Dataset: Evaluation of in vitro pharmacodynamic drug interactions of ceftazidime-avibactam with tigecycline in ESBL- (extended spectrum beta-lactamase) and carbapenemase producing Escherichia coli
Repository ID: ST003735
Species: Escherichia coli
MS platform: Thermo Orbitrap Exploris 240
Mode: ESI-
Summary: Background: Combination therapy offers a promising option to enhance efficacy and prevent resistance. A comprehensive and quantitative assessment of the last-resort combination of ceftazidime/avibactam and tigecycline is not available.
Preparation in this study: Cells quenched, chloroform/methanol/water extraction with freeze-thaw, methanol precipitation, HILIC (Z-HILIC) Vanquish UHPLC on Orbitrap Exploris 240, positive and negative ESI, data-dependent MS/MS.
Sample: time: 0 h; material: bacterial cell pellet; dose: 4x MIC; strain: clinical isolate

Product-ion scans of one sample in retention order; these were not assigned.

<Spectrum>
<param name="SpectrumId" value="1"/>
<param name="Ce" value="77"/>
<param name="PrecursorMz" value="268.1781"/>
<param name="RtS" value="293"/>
<mz>50.162 51.626 153.066 170.093 226.157</mz>
<intensity>29 39 48 100 86</intensity>
</Spectrum>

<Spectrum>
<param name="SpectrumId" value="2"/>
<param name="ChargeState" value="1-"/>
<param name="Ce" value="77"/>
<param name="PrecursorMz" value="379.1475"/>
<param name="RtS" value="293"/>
<mz>125.995 153.066 170.092 268.056 286.324</mz>
<intensity>13 56 100 13 14</intensity>
</Spectrum>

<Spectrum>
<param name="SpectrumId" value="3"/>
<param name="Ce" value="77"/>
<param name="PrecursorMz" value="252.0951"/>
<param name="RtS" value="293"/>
<mz>72.009 150.069 153.065 170.092 219.027</mz>
<intensity>9 8 51 100 9</intensity>
</Spectrum>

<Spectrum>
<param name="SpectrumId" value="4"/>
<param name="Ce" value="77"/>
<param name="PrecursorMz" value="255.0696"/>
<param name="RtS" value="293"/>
<mz>61.988 81.372 103.670 117.101 119.789 146.698</mz>
<intensity>100 6 5 5 5 5</intensity>
</Spectrum>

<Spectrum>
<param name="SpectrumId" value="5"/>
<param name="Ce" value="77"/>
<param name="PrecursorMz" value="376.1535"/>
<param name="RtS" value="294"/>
<mz>62.725 91.461 107.985 256.972 266.671 343.468</mz>
<intensity>100 60 57 69 62 69</intensity>
</Spectrum>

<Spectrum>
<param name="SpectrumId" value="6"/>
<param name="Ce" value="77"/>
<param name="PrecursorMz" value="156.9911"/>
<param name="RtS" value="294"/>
<mz>47.507 59.014 67.252 72.538 84.288 85.740 115.729 134.151</mz>
<intensity>9 100 8 9 9 10 9 10</intensity>
</Spectrum>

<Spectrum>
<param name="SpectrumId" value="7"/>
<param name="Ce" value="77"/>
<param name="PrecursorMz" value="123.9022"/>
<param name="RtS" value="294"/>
<mz>40.807 45.857 46.414 57.024 60.056 60.389 61.782 105.839 123.902</mz>
<intensity>4 6 6 5 5 5 5 5 100</intensity>
</Spectrum>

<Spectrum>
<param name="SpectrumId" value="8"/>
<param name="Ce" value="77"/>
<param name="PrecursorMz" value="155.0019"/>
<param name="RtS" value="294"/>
<mz>40.430 42.429 44.670 44.692 47.673 48.280 54.552 57.860 58.861 114.144</mz>
<intensity>89 86 90 87 98 87 84 88 88 100</intensity>
</Spectrum>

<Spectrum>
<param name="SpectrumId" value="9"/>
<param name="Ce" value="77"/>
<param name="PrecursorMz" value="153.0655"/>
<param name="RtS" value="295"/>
<mz>41.022 109.030 109.076 144.184 153.066</mz>
<intensity>11 18 24 11 100</intensity>
</Spectrum>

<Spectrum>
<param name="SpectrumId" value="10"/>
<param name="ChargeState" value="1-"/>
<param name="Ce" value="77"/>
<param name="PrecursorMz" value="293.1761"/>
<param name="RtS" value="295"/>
<mz>71.014 192.116 193.160 220.147 221.155 236.076 236.106 293.177</mz>
<intensity>4 5 4 55 100 4 63 5</intensity>
</Spectrum>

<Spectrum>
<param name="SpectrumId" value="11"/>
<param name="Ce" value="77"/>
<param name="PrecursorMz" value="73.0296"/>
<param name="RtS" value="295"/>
<mz>73.030</mz>
<intensity>100</intensity>
</Spectrum>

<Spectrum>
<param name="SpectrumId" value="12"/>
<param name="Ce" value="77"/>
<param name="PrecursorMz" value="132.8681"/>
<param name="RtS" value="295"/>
<mz>66.010 95.101 106.033 132.868</mz>
<intensity>12 2 2 100</intensity>
</Spectrum>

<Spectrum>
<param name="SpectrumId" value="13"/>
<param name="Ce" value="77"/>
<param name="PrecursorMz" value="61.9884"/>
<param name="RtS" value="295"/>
<mz>45.994 61.988</mz>
<intensity>8 100</intensity>
</Spectrum>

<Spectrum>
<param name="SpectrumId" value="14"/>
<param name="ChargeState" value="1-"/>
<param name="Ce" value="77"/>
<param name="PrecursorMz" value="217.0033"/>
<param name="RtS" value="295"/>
<mz>48.632 59.014 65.122 66.490 66.856 109.395 174.992 203.073</mz>
<intensity>4 100 4 4 4 4 30 4</intensity>
</Spectrum>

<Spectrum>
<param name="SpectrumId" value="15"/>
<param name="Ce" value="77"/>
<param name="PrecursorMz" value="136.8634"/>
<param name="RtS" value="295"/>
<mz>46.002 90.096 136.863</mz>
<intensity>8 9 100</intensity>
</Spectrum>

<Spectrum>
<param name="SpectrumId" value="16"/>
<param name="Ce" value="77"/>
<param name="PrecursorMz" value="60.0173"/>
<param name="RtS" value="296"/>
<mz>60.017</mz>
<intensity>100</intensity>
</Spectrum>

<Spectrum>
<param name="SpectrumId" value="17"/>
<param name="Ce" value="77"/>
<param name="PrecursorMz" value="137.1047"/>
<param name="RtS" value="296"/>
<mz>73.096 90.096 137.105</mz>
<intensity>1 1 100</intensity>
</Spectrum>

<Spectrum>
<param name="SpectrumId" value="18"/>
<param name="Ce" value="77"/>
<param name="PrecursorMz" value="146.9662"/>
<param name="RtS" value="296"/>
<mz>45.994 61.988</mz>
<intensity>4 100</intensity>
</Spectrum>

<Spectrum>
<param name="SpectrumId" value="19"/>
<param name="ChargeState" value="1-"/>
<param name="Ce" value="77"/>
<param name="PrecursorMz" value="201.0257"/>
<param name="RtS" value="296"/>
<mz>59.014 157.036 201.027</mz>
<intensity>100 6 5</intensity>
</Spectrum>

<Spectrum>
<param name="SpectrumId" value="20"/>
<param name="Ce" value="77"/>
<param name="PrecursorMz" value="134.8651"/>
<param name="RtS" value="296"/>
<mz>79.002 99.926 134.866</mz>
<intensity>1 2 100</intensity>
</Spectrum>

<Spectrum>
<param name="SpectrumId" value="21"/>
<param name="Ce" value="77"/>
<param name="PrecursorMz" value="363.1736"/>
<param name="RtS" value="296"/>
<mz>72.009 153.065 170.092 260.871</mz>
<intensity>13 43 100 3</intensity>
</Spectrum>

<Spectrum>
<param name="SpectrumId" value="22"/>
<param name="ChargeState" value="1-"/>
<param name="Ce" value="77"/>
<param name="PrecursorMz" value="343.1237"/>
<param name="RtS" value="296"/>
<mz>66.010 133.016 137.876 150.042 186.797</mz>
<intensity>22 42 10 100 9</intensity>
</Spectrum>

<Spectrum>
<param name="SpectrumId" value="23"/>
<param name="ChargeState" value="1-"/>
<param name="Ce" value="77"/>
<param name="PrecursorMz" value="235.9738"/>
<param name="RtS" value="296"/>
<mz>59.014 102.068 112.953 192.116</mz>
<intensity>100 11 10 14</intensity>
</Spectrum>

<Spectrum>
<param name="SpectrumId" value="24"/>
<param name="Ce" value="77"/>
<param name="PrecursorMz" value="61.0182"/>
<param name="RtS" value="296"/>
<mz>41.904 61.018</mz>
<intensity>1 100</intensity>
</Spectrum>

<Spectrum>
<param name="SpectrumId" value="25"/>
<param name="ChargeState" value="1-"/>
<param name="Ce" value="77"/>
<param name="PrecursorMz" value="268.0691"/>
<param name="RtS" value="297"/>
<mz>153.066 170.092 226.157</mz>
<intensity>68 100 51</intensity>
</Spectrum>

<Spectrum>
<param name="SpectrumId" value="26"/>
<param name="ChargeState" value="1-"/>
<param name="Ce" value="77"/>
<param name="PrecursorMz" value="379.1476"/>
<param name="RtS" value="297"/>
<mz>72.009 78.109 94.904 109.075 153.066 170.092</mz>
<intensity>16 6 6 8 52 100</intensity>
</Spectrum>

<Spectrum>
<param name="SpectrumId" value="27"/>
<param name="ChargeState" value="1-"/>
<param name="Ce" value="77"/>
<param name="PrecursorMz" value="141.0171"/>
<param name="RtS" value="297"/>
<mz>59.014</mz>
<intensity>100</intensity>
</Spectrum>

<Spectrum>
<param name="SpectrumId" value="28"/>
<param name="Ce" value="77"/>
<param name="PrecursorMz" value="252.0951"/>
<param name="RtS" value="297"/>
<mz>67.474 72.009 153.065 170.092</mz>
<intensity>5 11 43 100</intensity>
</Spectrum>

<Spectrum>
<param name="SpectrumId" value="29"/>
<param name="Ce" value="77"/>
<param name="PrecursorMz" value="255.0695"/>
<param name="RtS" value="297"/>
<mz>61.988 65.604 69.813 88.630 95.007</mz>
<intensity>100 4 4 4 4</intensity>
</Spectrum>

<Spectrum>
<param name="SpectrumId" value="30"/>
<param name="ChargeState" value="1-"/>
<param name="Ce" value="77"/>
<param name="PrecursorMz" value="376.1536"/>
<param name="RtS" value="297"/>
<mz>100.478 113.133 174.281 210.960 316.738</mz>
<intensity>92 94 92 100 100</intensity>
</Spectrum>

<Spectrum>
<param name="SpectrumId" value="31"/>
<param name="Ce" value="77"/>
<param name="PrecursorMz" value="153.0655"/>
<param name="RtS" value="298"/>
<mz>52.586 74.144 91.152 109.076 153.066</mz>
<intensity>10 9 10 47 100</intensity>
</Spectrum>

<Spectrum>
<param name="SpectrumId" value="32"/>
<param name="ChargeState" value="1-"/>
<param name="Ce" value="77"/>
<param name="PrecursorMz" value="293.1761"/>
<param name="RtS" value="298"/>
<mz>71.014 89.864 96.961 192.116 220.147 221.155 236.106 257.254</mz>
<intensity>7 3 4 7 53 100 58 4</intensity>
</Spectrum>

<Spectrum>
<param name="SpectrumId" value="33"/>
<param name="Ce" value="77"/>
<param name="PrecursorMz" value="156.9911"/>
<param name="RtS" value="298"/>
<mz>59.014 72.048 76.043 85.996</mz>
<intensity>100 10 9 10</intensity>
</Spectrum>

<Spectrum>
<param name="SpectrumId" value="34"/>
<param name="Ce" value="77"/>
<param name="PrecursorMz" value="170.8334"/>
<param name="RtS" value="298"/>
<mz>51.011 72.009 73.013 109.076 110.079 153.066 154.069 170.834</mz>
<intensity>5 20 27 9 11 18 100 17</intensity>
</Spectrum>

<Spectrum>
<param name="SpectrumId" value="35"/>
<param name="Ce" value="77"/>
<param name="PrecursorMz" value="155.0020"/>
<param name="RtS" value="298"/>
<mz>65.520 92.939 138.878 148.360</mz>
<intensity>84 91 100 92</intensity>
</Spectrum>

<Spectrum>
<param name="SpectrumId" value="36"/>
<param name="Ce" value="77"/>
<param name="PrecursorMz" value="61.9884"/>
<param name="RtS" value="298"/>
<mz>45.994 61.988</mz>
<intensity>8 100</intensity>
</Spectrum>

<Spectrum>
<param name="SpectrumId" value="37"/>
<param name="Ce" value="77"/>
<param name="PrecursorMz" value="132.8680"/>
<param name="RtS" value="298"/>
<mz>65.024 66.010 132.868</mz>
<intensity>1 2 100</intensity>
</Spectrum>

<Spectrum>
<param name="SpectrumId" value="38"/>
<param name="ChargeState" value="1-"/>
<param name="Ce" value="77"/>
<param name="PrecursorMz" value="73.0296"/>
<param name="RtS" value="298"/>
<mz>66.967 73.030</mz>
<intensity>3 100</intensity>
</Spectrum>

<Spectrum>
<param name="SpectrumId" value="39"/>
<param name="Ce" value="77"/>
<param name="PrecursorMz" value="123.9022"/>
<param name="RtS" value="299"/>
<mz>42.512 44.898 49.239 57.764 61.932 94.030 99.435 101.493 108.393 123.902</mz>
<intensity>5 5 6 5 6 5 6 5 5 100</intensity>
</Spectrum>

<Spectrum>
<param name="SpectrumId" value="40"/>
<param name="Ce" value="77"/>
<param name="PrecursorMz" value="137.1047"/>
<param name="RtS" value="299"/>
<mz>90.096 137.105</mz>
<intensity>1 100</intensity>
</Spectrum>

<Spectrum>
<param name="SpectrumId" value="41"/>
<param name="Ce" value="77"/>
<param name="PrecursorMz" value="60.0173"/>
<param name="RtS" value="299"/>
<mz>60.017</mz>
<intensity>100</intensity>
</Spectrum>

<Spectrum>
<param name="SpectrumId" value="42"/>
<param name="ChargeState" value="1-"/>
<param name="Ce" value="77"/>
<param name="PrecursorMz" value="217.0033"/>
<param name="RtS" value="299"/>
<mz>59.014 59.058 90.913 174.993 217.004</mz>
<intensity>100 4 4 27 11</intensity>
</Spectrum>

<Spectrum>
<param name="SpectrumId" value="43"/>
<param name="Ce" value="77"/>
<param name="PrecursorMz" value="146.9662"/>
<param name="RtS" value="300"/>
<mz>45.994 61.988</mz>
<intensity>4 100</intensity>
</Spectrum>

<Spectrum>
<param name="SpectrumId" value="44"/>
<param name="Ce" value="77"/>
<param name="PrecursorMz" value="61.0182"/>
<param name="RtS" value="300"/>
<mz>61.018</mz>
<intensity>100</intensity>
</Spectrum>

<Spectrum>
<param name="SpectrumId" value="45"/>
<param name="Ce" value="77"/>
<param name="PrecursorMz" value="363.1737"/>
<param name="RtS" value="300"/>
<mz>72.009 153.065 170.092 229.156 254.035</mz>
<intensity>12 45 100 3 3</intensity>
</Spectrum>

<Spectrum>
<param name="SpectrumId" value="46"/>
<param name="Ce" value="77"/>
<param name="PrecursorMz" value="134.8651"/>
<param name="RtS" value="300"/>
<mz>99.926 134.866</mz>
<intensity>2 100</intensity>
</Spectrum>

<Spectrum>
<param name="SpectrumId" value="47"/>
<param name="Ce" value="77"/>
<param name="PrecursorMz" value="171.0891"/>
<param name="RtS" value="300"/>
<mz>72.009 73.008 73.013 74.885 97.076 109.075 110.080 153.066 154.069</mz>
<intensity>14 7 30 5 9 6 9 13 100</intensity>
</Spectrum>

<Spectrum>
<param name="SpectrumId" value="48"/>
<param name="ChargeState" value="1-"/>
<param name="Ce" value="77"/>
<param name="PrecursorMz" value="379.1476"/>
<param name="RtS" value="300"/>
<mz>68.017 146.946 153.065 169.162 170.092 332.655 360.807</mz>
<intensity>7 7 36 9 100 9 7</intensity>
</Spectrum>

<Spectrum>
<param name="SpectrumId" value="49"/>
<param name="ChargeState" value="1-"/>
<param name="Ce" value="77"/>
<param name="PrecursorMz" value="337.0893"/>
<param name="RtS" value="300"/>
<mz>61.988 69.938 103.003 113.060 120.877 306.009</mz>
<intensity>100 56 56 49 45 48</intensity>
</Spectrum>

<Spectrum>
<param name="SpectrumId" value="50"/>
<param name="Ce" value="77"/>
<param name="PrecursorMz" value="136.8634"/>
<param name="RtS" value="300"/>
<mz>46.002 88.080 90.096 136.863</mz>
<intensity>11 7 12 100</intensity>
</Spectrum>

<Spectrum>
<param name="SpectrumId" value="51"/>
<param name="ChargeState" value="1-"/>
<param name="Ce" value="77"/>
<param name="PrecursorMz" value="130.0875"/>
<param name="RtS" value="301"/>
<mz>130.088</mz>
<intensity>100</intensity>
</Spectrum>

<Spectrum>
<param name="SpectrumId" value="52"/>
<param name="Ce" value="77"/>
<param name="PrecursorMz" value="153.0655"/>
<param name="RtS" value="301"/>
<mz>49.425 50.423 58.337 59.128 69.951 88.828 109.075 116.174 153.066</mz>
<intensity>15 15 16 16 13 19 100 16 91</intensity>
</Spectrum>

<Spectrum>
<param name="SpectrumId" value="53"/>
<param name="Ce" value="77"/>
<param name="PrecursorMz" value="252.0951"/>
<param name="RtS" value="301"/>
<mz>72.009 153.065 170.092 194.817</mz>
<intensity>13 56 100 5</intensity>
</Spectrum>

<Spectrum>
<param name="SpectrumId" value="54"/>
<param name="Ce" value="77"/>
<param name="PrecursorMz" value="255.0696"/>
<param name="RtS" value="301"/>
<mz>61.988 86.987 104.937</mz>
<intensity>100 5 5</intensity>
</Spectrum>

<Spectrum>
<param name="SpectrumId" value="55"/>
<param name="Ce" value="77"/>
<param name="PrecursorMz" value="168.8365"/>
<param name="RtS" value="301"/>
<mz>72.009 96.072 108.073 152.062 168.837</mz>
<intensity>46 8 22 100 24</intensity>
</Spectrum>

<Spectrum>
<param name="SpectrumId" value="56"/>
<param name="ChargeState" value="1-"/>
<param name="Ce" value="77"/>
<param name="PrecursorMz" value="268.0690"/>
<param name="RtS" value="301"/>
<mz>75.904 153.066 170.092 226.158</mz>
<intensity>18 69 100 24</intensity>
</Spectrum>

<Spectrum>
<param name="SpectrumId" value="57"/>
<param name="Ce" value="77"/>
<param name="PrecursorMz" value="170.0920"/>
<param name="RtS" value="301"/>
<mz>72.009 97.076 109.076 153.066 170.092</mz>
<intensity>41 7 11 100 72</intensity>
</Spectrum>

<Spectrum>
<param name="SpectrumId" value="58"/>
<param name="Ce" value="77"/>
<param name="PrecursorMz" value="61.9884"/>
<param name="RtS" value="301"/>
<mz>45.994 61.988</mz>
<intensity>7 100</intensity>
</Spectrum>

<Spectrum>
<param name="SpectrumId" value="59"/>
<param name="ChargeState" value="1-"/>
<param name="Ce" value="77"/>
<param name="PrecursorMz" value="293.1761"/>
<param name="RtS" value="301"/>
<mz>71.014 96.960 192.116 220.147 221.155 236.106 293.178</mz>
<intensity>6 4 6 41 100 58 4</intensity>
</Spectrum>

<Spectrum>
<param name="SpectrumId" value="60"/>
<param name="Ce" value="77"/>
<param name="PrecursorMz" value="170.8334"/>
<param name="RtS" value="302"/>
<mz>72.009 73.013 97.075 109.076 153.065 154.069 170.833</mz>
<intensity>32 32 8 12 15 100 72</intensity>
</Spectrum>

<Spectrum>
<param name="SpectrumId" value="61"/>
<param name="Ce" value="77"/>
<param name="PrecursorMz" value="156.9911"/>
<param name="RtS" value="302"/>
<mz>41.089 59.014 121.412 141.228</mz>
<intensity>9 100 9 11</intensity>
</Spectrum>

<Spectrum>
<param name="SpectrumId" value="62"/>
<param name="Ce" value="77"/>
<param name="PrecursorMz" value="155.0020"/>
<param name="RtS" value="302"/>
<mz>42.730 96.152 110.545</mz>
<intensity>78 100 79</intensity>
</Spectrum>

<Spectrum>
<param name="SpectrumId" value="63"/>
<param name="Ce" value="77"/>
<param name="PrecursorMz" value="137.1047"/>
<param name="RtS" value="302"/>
<mz>90.096 137.105</mz>
<intensity>1 100</intensity>
</Spectrum>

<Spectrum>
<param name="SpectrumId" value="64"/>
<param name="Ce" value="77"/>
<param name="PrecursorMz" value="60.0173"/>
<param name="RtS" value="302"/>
<mz>60.017</mz>
<intensity>100</intensity>
</Spectrum>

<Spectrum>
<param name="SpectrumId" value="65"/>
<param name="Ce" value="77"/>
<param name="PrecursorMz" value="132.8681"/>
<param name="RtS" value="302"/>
<mz>85.503 93.138 95.748 104.726 115.565 118.851 131.089 132.868</mz>
<intensity>2 2 2 2 2 2 2 100</intensity>
</Spectrum>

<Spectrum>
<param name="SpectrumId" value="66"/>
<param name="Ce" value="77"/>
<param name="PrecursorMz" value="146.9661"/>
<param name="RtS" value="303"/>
<mz>61.988</mz>
<intensity>100</intensity>
</Spectrum>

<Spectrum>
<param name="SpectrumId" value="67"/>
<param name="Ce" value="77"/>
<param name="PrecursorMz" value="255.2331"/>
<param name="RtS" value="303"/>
<mz>61.989 255.233</mz>
<intensity>33 100</intensity>
</Spectrum>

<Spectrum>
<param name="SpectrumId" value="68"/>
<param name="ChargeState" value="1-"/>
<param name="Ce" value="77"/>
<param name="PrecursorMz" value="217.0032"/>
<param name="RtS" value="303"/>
<mz>59.014 122.934 164.877 174.993 217.004</mz>
<intensity>100 3 4 27 12</intensity>
</Spectrum>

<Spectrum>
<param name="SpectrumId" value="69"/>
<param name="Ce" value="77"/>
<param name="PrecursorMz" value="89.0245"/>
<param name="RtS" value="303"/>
<mz>43.019 89.024</mz>
<intensity>44 100</intensity>
</Spectrum>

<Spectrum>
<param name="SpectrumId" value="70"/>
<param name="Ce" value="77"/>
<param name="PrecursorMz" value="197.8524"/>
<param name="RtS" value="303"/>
<mz>46.050 61.988 88.022 120.960 132.973 146.815</mz>
<intensity>6 100 7 6 7 6</intensity>
</Spectrum>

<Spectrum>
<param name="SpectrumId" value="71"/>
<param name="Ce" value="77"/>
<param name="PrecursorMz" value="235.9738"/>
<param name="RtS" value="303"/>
<mz>59.014 61.980 155.336</mz>
<intensity>100 13 14</intensity>
</Spectrum>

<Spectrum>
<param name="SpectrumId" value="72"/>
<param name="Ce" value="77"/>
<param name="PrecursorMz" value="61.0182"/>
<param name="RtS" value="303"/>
<mz>50.907 61.018</mz>
<intensity>1 100</intensity>
</Spectrum>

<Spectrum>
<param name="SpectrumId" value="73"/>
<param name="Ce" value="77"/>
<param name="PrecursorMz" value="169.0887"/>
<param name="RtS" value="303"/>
<mz>72.009 108.073 119.838 152.062 169.089</mz>
<intensity>48 10 7 100 51</intensity>
</Spectrum>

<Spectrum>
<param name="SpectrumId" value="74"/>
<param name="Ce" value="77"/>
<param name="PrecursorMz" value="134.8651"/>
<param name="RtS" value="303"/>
<mz>99.926 134.866</mz>
<intensity>3 100</intensity>
</Spectrum>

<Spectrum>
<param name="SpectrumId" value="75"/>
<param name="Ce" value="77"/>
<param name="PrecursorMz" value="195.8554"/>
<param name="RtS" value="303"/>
<mz>60.240 61.989 78.651 104.002</mz>
<intensity>7 100 10 9</intensity>
</Spectrum>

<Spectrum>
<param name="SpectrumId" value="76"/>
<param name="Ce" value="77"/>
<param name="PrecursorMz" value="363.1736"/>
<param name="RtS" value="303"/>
<mz>72.009 141.844 153.066 170.092 268.266</mz>
<intensity>14 7 37 100 7</intensity>
</Spectrum>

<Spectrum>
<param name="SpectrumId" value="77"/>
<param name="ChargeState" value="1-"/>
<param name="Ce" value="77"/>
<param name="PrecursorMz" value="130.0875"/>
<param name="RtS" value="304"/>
<mz>84.082 130.088</mz>
<intensity>1 100</intensity>
</Spectrum>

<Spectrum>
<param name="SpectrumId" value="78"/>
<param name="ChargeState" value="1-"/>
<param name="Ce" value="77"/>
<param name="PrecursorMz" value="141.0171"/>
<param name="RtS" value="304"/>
<mz>59.014</mz>
<intensity>100</intensity>
</Spectrum>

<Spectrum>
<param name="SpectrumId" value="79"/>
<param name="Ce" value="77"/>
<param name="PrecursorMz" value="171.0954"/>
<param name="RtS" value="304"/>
<mz>72.009 73.013 154.069 171.095</mz>
<intensity>14 23 100 60</intensity>
</Spectrum>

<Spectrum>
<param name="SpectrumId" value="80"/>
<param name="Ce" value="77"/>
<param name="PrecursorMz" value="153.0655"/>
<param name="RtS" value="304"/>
<mz>44.873 69.520 85.608 89.486 106.423 109.076 131.158 149.385 153.066</mz>
<intensity>26 28 29 26 28 76 28 29 100</intensity>
</Spectrum>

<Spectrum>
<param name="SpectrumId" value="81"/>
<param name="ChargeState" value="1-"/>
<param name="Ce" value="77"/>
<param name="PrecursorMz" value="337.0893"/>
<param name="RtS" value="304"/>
<mz>52.297 61.988 92.965 98.554</mz>
<intensity>47 100 52 58</intensity>
</Spectrum>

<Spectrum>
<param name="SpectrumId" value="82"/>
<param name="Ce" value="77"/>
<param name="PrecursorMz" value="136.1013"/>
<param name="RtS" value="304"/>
<mz>46.297 58.765 59.614 70.293 78.773 112.331 136.101</mz>
<intensity>5 6 5 6 5 6 100</intensity>
</Spectrum>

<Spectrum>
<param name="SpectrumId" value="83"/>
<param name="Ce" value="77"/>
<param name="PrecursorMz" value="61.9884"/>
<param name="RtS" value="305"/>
<mz>45.994 61.988</mz>
<intensity>8 100</intensity>
</Spectrum>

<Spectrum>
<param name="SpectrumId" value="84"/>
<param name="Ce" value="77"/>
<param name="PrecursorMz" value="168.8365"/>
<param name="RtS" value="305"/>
<mz>54.969 72.009 108.072 108.131 152.062 168.837</mz>
<intensity>11 34 11 9 77 100</intensity>
</Spectrum>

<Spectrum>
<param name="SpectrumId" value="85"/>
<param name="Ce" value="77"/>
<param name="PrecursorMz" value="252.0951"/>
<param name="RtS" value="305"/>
<mz>66.051 117.899 153.066 170.092</mz>
<intensity>8 8 61 100</intensity>
</Spectrum>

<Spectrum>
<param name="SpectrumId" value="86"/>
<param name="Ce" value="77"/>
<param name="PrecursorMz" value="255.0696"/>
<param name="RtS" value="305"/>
<mz>61.727 61.988 75.564 90.763 108.444</mz>
<intensity>7 100 8 8 6</intensity>
</Spectrum>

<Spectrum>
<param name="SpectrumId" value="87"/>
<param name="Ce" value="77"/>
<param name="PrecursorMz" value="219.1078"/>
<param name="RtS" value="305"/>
<mz>59.014 71.611 77.606 93.211 104.213 108.967 137.105</mz>
<intensity>12 6 7 6 7 6 100</intensity>
</Spectrum>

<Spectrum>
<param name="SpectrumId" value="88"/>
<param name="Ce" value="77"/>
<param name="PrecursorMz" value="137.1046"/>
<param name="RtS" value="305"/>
<mz>46.002 90.096 137.105</mz>
<intensity>1 1 100</intensity>
</Spectrum>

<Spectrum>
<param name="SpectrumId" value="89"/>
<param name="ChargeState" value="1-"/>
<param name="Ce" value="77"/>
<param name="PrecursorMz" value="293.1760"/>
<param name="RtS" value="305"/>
<mz>71.014 118.954 192.117 220.147 221.155 236.106</mz>
<intensity>6 4 8 59 100 63</intensity>
</Spectrum>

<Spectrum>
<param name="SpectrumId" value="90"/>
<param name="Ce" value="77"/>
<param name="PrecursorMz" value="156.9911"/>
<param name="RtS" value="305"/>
<mz>59.014 74.921</mz>
<intensity>100 8</intensity>
</Spectrum>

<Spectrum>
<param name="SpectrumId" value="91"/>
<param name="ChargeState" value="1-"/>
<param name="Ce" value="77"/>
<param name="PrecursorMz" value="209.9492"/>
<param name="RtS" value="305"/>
<mz>61.752 61.988 69.552 84.463 209.949</mz>
<intensity>6 100 6 6 10</intensity>
</Spectrum>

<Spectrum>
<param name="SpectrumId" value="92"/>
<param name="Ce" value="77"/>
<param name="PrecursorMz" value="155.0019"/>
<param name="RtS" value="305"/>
<mz>50.868 51.709 62.198 142.959</mz>
<intensity>92 87 100 91</intensity>
</Spectrum>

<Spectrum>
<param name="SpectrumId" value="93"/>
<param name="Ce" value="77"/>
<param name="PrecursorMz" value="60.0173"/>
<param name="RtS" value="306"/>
<mz>60.017</mz>
<intensity>100</intensity>
</Spectrum>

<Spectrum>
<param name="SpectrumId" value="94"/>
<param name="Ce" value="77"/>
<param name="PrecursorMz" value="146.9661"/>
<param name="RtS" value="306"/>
<mz>45.994 61.988</mz>
<intensity>5 100</intensity>
</Spectrum>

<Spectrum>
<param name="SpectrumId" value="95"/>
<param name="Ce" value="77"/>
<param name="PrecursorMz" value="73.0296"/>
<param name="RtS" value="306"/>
<mz>61.152 73.030</mz>
<intensity>4 100</intensity>
</Spectrum>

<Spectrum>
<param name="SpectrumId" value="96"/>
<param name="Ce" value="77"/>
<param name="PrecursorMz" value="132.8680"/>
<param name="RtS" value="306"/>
<mz>42.166 132.868</mz>
<intensity>2 100</intensity>
</Spectrum>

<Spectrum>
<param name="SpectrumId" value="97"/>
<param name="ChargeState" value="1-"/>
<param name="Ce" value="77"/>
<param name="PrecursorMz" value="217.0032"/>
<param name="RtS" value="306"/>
<mz>59.014 174.993 217.004</mz>
<intensity>100 31 12</intensity>
</Spectrum>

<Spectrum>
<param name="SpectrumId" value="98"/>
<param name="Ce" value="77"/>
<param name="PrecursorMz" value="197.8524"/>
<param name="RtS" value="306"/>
<mz>61.988 111.835</mz>
<intensity>100 4</intensity>
</Spectrum>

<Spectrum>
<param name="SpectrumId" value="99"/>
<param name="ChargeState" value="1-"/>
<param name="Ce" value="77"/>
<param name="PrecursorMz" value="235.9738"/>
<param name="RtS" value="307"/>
<mz>59.014 100.891 185.210 192.119</mz>
<intensity>100 12 10 15</intensity>
</Spectrum>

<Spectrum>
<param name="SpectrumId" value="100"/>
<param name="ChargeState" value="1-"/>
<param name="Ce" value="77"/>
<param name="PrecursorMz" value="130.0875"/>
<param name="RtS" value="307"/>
<mz>84.082 130.088</mz>
<intensity>1 100</intensity>
</Spectrum>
